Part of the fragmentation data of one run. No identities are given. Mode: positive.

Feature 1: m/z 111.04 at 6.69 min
TALL (> 33 %)	102.9564

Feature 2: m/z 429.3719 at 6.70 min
TALL (> 33 %)	411.3634,393.3519,159.1167,157.1012,147.1167,133.1012,109.1014
MEDIUM (8–33 %)	253.1950,161.1320,149.1324,145.1012,141.0183,135.1167,121.1013

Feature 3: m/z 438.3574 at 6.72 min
TALL (> 33 %)	403.3193,275.2732,235.1693,135.1167
MEDIUM (8–33 %)	375.3227,221.1533,207.1379,177.1636,163.1479,149.1327,125.0962,121.1017,109.1015,107.0858

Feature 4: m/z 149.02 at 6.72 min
TALL (> 33 %)	149.0233,105.0338
MEDIUM (8–33 %)	121.0286
SHORT (≤ 8 %)	131.0493,121.1012,121.0398,111.0442,107.0858

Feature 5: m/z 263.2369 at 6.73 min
TALL (> 33 %)	263.2367,245.2263,109.1016
MEDIUM (8–33 %)	175.1481,163.1484,161.1322,149.1324,147.1167,137.1323,135.1170,133.1013,123.1170,121.1012,119.0856

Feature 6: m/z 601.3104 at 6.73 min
TALL (> 33 %)	601.3112,499.2427,315.0964,259.0340
MEDIUM (8–33 %)	545.2482,527.2377,501.2580,471.1753,443.1801,179.0677
SHORT (≤ 8 %)	427.1855,425.1693,213.0279,177.0288

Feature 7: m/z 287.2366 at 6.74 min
TALL (> 33 %)	287.2365,177.1273
MEDIUM (8–33 %)	259.2417
SHORT (≤ 8 %)	269.2261,205.1587,191.1431,163.1479,149.1326,137.1325,135.1170,133.1014,123.1169,121.1015,109.1014

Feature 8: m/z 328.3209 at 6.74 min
TALL (> 33 %)	311.2942,310.3091
MEDIUM (8–33 %)	328.3229,123.1172,109.1014
SHORT (≤ 8 %)	107.0865

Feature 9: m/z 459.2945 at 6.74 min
TALL (> 33 %)	199.0236
MEDIUM (8–33 %)	217.0342,171.0287,153.0182,127.0391

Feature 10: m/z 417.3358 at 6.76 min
TALL (> 33 %)	399.3249,381.3139,363.3060,145.1012,109.1017,107.0860
MEDIUM (8–33 %)	417.3379,353.3205,255.1745,159.1170,147.1166,135.1168,133.1009,121.1015

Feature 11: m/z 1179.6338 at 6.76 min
TALL (> 33 %)	601.3110,315.0965
MEDIUM (8–33 %)	545.2480,527.2377,499.2429,471.1743,259.0342
SHORT (≤ 8 %)	501.2590,443.1807,179.0681

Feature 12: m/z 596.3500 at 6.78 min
TALL (> 33 %)	262.9949,180.9895
MEDIUM (8–33 %)	319.0574,244.9840,237.0520,235.0001,219.0052
SHORT (≤ 8 %)	393.1310,381.3523,337.0681,291.0620,198.9997,162.9793,152.9945

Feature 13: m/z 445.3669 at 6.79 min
TALL (> 33 %)	427.3573,409.3462,287.2002,191.1065,135.0805
MEDIUM (8–33 %)	203.0185,175.1117,157.0132,147.1167,135.1167,123.1170,121.1012,109.1015,107.0860

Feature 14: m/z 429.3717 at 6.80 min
TALL (> 33 %)	411.3632,393.3519,159.1167,109.1015,107.0858
MEDIUM (8–33 %)	253.1945,175.1115,173.1324,157.1011,147.1167,135.1169,133.1010,123.1171,121.1013

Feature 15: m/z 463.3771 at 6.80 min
TALL (> 33 %)	427.3586,191.1066,173.1326,161.1321,159.1165,149.1324,147.1169,145.1012,135.1169,133.1012,123.1170,121.1015,109.1013,107.0856

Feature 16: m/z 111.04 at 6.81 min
TALL (> 33 %)	102.9566

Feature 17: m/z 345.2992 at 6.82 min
TALL (> 33 %)	327.2896,123.1169,109.1015
MEDIUM (8–33 %)	271.2635,137.1324,111.1170
SHORT (≤ 8 %)	320.7068,259.1602,253.2523,248.9203,235.2423,151.1478,121.1012,103.0752

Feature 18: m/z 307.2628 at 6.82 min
TALL (> 33 %)	123.1170,109.1015
MEDIUM (8–33 %)	307.2654,173.1327,151.1480,149.1324,137.1323,135.1169,133.1013,121.1011
SHORT (≤ 8 %)	271.2416,165.1636,159.1167,107.0859

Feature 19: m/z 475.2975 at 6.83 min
TALL (> 33 %)	363.1716,307.1090,251.0464
SHORT (≤ 8 %)	169.0130

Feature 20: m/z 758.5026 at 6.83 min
TALL (> 33 %)	758.5015,184.0733
MEDIUM (8–33 %)	283.2628
SHORT (≤ 8 %)	740.4841,735.6932,596.4529,578.4369,543.2239,532.2758,440.2287,301.3545,262.2533,133.0856,109.1016

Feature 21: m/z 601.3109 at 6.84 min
TALL (> 33 %)	601.3090,527.2373,499.2423,315.0964,259.0340
MEDIUM (8–33 %)	545.2472,501.2592,471.1741,443.1798,179.0676
SHORT (≤ 8 %)	397.1034,215.0442,213.0282,177.0292

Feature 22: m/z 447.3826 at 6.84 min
TALL (> 33 %)	411.3622,393.3513,121.1014
MEDIUM (8–33 %)	429.3764,383.3679,253.1947,159.1168,157.1011,147.1169,145.1011,135.1169,123.1169,109.1013,107.0859

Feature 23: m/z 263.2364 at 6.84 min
TALL (> 33 %)	263.2366,245.2263,109.1014
MEDIUM (8–33 %)	175.1482,163.1485,161.1326,149.1327,147.1167,137.1326,135.1171,133.1013,123.1170,121.1012,119.0856

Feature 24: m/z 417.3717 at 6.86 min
TALL (> 33 %)	399.3622,381.3515
MEDIUM (8–33 %)	255.2103,213.1635,201.1637,187.1478,173.1326,161.1326,159.1168,147.1166,135.1169,133.1011,109.1015,105.0703

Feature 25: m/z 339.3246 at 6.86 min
TALL (> 33 %)	263.2366,245.2259,163.1480,153.1274,149.1324,135.1168,123.1170,121.1013,109.1015,107.0859
MEDIUM (8–33 %)	177.1637,139.1116,125.0961,111.0806

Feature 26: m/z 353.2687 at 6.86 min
TALL (> 33 %)	263.2367,261.2216,245.2259,163.1480,161.1323,149.1323,147.1166,135.1169,133.1011,125.0961,123.1169,121.1013,109.1016,107.0858

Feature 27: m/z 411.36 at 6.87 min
TALL (> 33 %)	393.3524,201.1635,161.1323,159.1169,157.1008,147.1167,145.1010,135.1169,133.1012,123.1170,121.1012,119.0857,109.1013,107.0859

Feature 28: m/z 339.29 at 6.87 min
TALL (> 33 %)	263.2369,245.2260,177.1637,163.1480,149.1323,139.1114,135.1167,123.1168,121.1013,111.1169,109.1015,107.0859
MEDIUM (8–33 %)	125.0960,111.0808

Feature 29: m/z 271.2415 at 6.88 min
TALL (> 33 %)	271.2414
MEDIUM (8–33 %)	215.1790,201.1634,175.1479,163.1481,161.1325,149.1322,147.1164,135.1166,133.1014,121.1014,119.0854,109.1014,107.0854

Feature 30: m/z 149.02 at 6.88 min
TALL (> 33 %)	149.0233,105.0338
MEDIUM (8–33 %)	121.0286
SHORT (≤ 8 %)	131.0490,121.1012,107.0858

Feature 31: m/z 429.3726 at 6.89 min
TALL (> 33 %)	411.3630,393.3516,253.1949,157.1008,109.1015
MEDIUM (8–33 %)	429.3749,159.1169,149.1326,147.1163,145.1013,135.1168,123.1170,121.1012,107.0859

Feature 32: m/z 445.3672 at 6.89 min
TALL (> 33 %)	427.3572,409.3465,385.3470,367.3356,159.1167,145.1009,135.1168,133.1012,123.1167,109.1013,107.0855
MEDIUM (8–33 %)	381.3528,163.1480,121.1014

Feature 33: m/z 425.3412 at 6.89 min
TALL (> 33 %)	425.3444,217.1946,203.1792,191.1795,189.1641,161.1324,147.1167,135.1168,133.1011,123.1170,121.1013,119.0858,109.1014,107.0858

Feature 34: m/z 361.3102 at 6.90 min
TALL (> 33 %)	333.2477,301.2887,203.1794,189.1636,163.1479,161.1322,149.1325,147.1167,135.1167,133.1012,121.1011,119.0857,109.1015,107.0859

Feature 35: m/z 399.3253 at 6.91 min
TALL (> 33 %)	399.3250
MEDIUM (8–33 %)	381.3143,363.3043,175.1116,159.1168,149.1324,147.1168,135.1167,133.1012,121.1013,109.1015,107.0859
SHORT (≤ 8 %)	161.1322,123.1170

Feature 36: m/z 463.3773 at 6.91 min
TALL (> 33 %)	427.3575,409.3467,381.3517,367.3364,321.2398,275.2725,159.1167,147.1168,145.1010,135.1168,123.1169,121.1013,109.1016,107.0858

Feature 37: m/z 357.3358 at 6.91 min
TALL (> 33 %)	303.3047,191.1791,177.1638,163.1480,153.1273,149.1324,139.1117,135.1168,125.0962,123.1170,121.1014,111.1171,109.1015,107.0859

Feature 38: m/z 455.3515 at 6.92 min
TALL (> 33 %)	437.3410
MEDIUM (8–33 %)	419.3305,395.3311,255.2103,231.2105,191.1430,183.1017,149.1324,135.1167,133.1013,123.1170,121.1014,119.0857,109.1015

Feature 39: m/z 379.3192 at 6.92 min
TALL (> 33 %)	301.2883,221.1530,175.1481,161.1324,159.1170,157.1011,149.1325,147.1169,135.1169,133.1011,123.1171,121.1015,109.1014,107.0859

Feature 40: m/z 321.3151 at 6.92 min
TALL (> 33 %)	321.3147,303.3041,149.1323,135.1167,123.1169,121.1013,111.1171,109.1014
MEDIUM (8–33 %)	177.1636,163.1480,151.1478,137.1324,125.1325,107.0858

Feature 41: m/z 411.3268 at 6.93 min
TALL (> 33 %)	191.1065,173.0960
MEDIUM (8–33 %)	393.3116,215.1429,213.1272,175.1116
SHORT (≤ 8 %)	323.2370,187.1116,145.1011,135.1168,123.1169,121.1013,109.1014,107.0858

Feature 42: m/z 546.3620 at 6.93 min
TALL (> 33 %)	251.0547,223.0598
MEDIUM (8–33 %)	279.1222,269.0652,207.0650,205.0494,179.0701,177.0545
SHORT (≤ 8 %)	325.1278,307.1169,297.1328,241.0704,233.0450,195.0650

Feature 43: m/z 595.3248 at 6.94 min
TALL (> 33 %)	535.2605
MEDIUM (8–33 %)	534.2572,180.9894
SHORT (≤ 8 %)	577.2725,567.2822,533.2528,463.2374,462.2321,461.2292

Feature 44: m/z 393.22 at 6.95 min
TALL (> 33 %)	347.1874,329.1768
MEDIUM (8–33 %)	327.1612,311.1656,309.1506,307.1350
SHORT (≤ 8 %)	365.1985,325.1456,150.0265,149.0231

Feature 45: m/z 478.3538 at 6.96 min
TALL (> 33 %)	443.3145,415.3200
MEDIUM (8–33 %)	425.3000,401.3044,397.3075,383.2897,289.1768,275.2708,261.1462,257.1515,243.1361,135.1159
SHORT (≤ 8 %)	303.1928,111.1169

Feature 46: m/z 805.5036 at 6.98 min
TALL (> 33 %)	805.5038
MEDIUM (8–33 %)	525.2668,521.3083
SHORT (≤ 8 %)	691.3939,590.4523,549.2663,497.3055,495.2890,337.1039,278.1838,277.1801,169.9684

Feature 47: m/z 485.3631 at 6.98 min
TALL (> 33 %)	485.3606,137.1324,123.1169,109.1015
MEDIUM (8–33 %)	425.3398,351.3030,301.2159,275.2007,247.1700,245.1528,201.1634,173.1327,149.1324,121.1013

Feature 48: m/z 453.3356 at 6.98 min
TALL (> 33 %)	203.1793,189.1636
MEDIUM (8–33 %)	453.3288,201.1637,191.1791,177.1637,161.1325,147.1168,135.1166,133.1012,121.1013,119.0858,109.1014,107.0857

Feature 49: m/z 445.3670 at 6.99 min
TALL (> 33 %)	427.3581,409.3451,287.1992,191.1064,165.0909,163.1481,151.0752,149.1326,147.1167,135.1169,123.0806,121.1013,109.1014,107.0858

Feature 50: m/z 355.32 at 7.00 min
TALL (> 33 %)	135.1167,123.1169,121.1013,111.1170,109.1014
MEDIUM (8–33 %)	319.2983,301.2884,285.0084,163.1474,161.1320,149.1326,137.1324,125.1327,113.0961

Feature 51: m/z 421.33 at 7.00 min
TALL (> 33 %)	375.3266,275.2731,235.1693,135.1168,121.1014,109.1015
MEDIUM (8–33 %)	385.3082,339.3041,245.1541,199.1480,177.1637,163.1479,149.1323,147.1170

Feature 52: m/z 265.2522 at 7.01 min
TALL (> 33 %)	265.2523,247.2417,149.1324,135.1168,121.1013,109.1015
MEDIUM (8–33 %)	191.1794,177.1636,163.1479,151.1481,137.1324,123.1170,111.1171,107.0858

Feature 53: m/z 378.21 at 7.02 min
TALL (> 33 %)	355.1925,337.1819,335.1663
MEDIUM (8–33 %)	353.1769,333.1506
SHORT (≤ 8 %)	257.0828,255.0675,237.0569

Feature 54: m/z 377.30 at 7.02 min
TALL (> 33 %)	377.3026,336.1866
MEDIUM (8–33 %)	354.1975,334.1727
SHORT (≤ 8 %)	352.1819,159.1168,157.1012,149.0583,149.0227,109.1015,107.0864

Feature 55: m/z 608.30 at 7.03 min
TALL (> 33 %)	608.2945,534.2571
MEDIUM (8–33 %)	536.2729,309.2784
SHORT (≤ 8 %)	579.2544,535.2721,533.2566,462.2374,133.0857,109.1014

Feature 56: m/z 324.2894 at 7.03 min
TALL (> 33 %)	265.2522,247.2417,177.1636,163.1480,153.1271,149.1324,139.1116,135.1168,125.0961,121.1013,109.1014,107.0858
MEDIUM (8–33 %)	191.1791,111.1171

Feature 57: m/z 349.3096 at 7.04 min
TALL (> 33 %)	349.3102,251.1999,137.1321,123.1169,109.1014
MEDIUM (8–33 %)	279.2316,265.2159,207.2103,193.1948,173.1325,151.1477,149.0232,135.1169,121.1013

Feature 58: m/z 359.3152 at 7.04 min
TALL (> 33 %)	341.3057,123.1171,111.1169,109.1014
MEDIUM (8–33 %)	151.1476,137.1321,121.1011
SHORT (≤ 8 %)	285.2806,269.2718,253.1593,201.8972,175.9786,163.1484,103.0753

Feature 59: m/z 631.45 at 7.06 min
TALL (> 33 %)	631.4551,319.2236
MEDIUM (8–33 %)	335.2195
SHORT (≤ 8 %)	613.4454,351.2162,337.2362,333.2056,333.1671,327.2293,319.1879,317.2094,261.1923,190.1141,109.1014

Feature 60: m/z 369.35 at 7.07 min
TALL (> 33 %)	369.3513,175.1480,161.1324,147.1167,135.1168,109.1015
MEDIUM (8–33 %)	259.2416,243.2104,215.1792,189.1638,149.1325,133.1012,123.1169,121.1013

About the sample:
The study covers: Homo sapiens, Felis catus
Mass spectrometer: qExactive
Study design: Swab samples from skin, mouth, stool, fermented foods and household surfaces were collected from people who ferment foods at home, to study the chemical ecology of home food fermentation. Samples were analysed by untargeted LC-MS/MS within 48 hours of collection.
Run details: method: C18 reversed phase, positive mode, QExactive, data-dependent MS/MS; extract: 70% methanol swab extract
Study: Fermentation Festival Samples GNPS
Tags: Fermentation
